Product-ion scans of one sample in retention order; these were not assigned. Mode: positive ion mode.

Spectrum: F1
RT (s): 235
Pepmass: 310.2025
# Ion m/z	I(rel) (%)
85.0254	8.0
107.0847	7.1
108.0456	48.7
108.0910	6.4
131.0885	8.6
154.0567	17.3
155.0698	10.0
156.0113	30.5
156.0766	100.0
157.0831	5.8
173.0549	10.6
195.1221	6.0
218.0275	5.9
230.0839	7.9
245.1030	15.1

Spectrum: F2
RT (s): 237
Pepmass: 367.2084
# Ion m/z	I(rel) (%)
109.0534	3.1
163.0283	4.0
208.1398	3.2
275.0836	3.1
276.2080	4.5
281.1361	14.1
349.1992	7.4
367.2075	100.0

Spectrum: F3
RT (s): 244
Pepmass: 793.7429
# Ion m/z	I(rel) (%)
169.1308	11.4
183.1497	28.7
185.0542	9.2
185.0917	10.8
197.1276	16.1
211.1438	25.7
213.0866	100.0
214.0851	12.2
230.1157	8.4
231.0631	11.3
284.1234	55.6
339.2009	32.5
340.2052	10.6
443.1395	12.6
514.1740	26.3
763.9330	15.6
764.4341	26.9
764.9229	10.4

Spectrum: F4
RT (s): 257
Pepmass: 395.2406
# Ion m/z	I(rel) (%)
178.9567	3.0
215.1338	3.3
253.0676	3.3
258.9584	3.1
263.0656	3.2
266.9674	3.0
277.0889	4.2
333.2560	3.0
393.2196	11.3
395.2414	100.0

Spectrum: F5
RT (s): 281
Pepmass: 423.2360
# Ion m/z	I(rel) (%)
95.0783	4.0
119.0638	4.1
313.2043	10.3
331.2101	10.0
381.1836	4.6
421.2511	4.0
423.2370	100.0

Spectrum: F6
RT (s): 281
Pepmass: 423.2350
# Ion m/z	I(rel) (%)
209.0638	3.7
331.2078	10.9
353.1790	4.2
421.2227	4.1
423.2314	100.0

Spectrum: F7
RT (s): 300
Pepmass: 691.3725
# Ion m/z	I(rel) (%)
231.0905	3.0
241.0753	4.8
259.0852	17.9
287.1154	3.7
365.1630	100.0
366.1671	17.6
367.1688	3.3
383.1738	22.5
384.1765	5.4

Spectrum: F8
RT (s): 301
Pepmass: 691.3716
# Ion m/z	I(rel) (%)
231.0952	3.5
241.0746	8.1
259.0860	22.8
287.1167	4.8
347.1560	4.4
365.1631	100.0
366.1666	19.6
367.1740	4.5
383.1736	18.7
384.1749	3.6

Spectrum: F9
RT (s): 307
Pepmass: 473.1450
# Ion m/z	I(rel) (%)
285.0546	3.8
392.2937	4.1
409.1721	100.0
410.1802	23.9
473.1462	73.1

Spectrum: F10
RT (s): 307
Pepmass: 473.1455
# Ion m/z	I(rel) (%)
189.1280	3.1
195.0982	3.6
275.0603	3.9
409.1738	100.0
410.1811	21.8
411.1570	3.1
473.1467	61.7

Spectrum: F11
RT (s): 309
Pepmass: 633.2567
# Ion m/z	I(rel) (%)
191.1135	6.5
205.0998	12.1
241.0975	11.8
242.1079	6.5
255.1089	10.0
271.1125	6.1
283.1061	42.1
285.1180	6.8
299.1019	10.4
299.1375	100.0
300.1399	15.6
301.1187	48.9
302.1208	12.6
315.1414	7.8
317.1096	10.9
319.1320	6.1
443.1425	11.9
633.2563	19.8

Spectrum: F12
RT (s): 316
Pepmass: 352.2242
# Ion m/z	I(rel) (%)
82.0646	4.6
91.0537	3.1
93.0729	4.7
95.0889	3.2
96.0797	3.7
234.0629	4.2
234.2261	11.2
236.2383	100.0
237.2396	25.8
271.9300	4.8
296.8801	3.3
331.2122	3.4

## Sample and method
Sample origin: Homo sapiens
Mass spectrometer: maXis
Run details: material: plasma
Study: S aureus infection biomarkers
Accession: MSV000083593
